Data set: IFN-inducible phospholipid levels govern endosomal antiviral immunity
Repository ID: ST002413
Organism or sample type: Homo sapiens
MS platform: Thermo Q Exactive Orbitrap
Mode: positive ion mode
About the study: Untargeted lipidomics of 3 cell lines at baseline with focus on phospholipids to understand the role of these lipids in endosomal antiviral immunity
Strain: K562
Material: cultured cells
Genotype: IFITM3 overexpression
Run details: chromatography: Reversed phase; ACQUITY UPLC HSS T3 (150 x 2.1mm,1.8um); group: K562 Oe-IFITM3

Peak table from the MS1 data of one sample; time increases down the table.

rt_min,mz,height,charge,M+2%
6.74,127.1273,1.4e4,-,-
6.74,285.2257,7.3e3,-,-
6.75,148.1122,1.1e4,-,-
6.75,169.1338,1.1e4,-,-
6.75,545.4027,1.1e4,-,-
6.75,333.3003,9.3e3,-,-
6.75,561.3764,9.3e3,-,-
6.77,623.4526,2.3e4,2,-
6.78,391.3530,4.3e4,1,-
6.78,417.3364,2.1e4,-,-
6.78,280.2638,1.0e4,-,-
6.78,197.2107,9.6e3,-,-
6.78,247.0040,7.1e3,-,-
6.78,227.2120,5.8e3,-,-
6.80,350.3265,1.7e4,-,-
6.80,197.1939,1.4e4,-,-
6.80,399.3262,1.1e4,-,-
6.81,601.4396,2.6e4,2,-
6.81,211.1693,8.4e3,-,-
6.83,688.4986,3.4e4,1,-
6.83,398.3629,3.3e4,1,-
6.83,155.1477,2.3e4,-,-
6.83,127.1275,1.8e4,-,-
6.83,225.2325,1.4e4,-,-
6.83,204.0524,7.1e3,-,-
6.83,195.0878,6.9e3,-,-
6.83,302.9742,6.9e3,-,-
6.83,263.2372,6.6e3,-,-
6.83,181.1224,6.4e3,-,-
6.83,157.0973,6.0e3,-,-
6.84,501.3760,3.9e4,-,-
6.84,259.2827,1.6e4,-,-
6.84,517.3502,1.6e4,-,-
6.84,223.1540,7.6e3,-,-
6.84,259.0968,7.2e3,-,-
6.84,192.1384,7.2e3,-,-
6.84,141.1853,6.2e3,-,-
6.84,375.2144,6.2e3,-,-
6.86,579.4265,2.8e4,2,-
6.86,132.1334,2.6e4,-,-
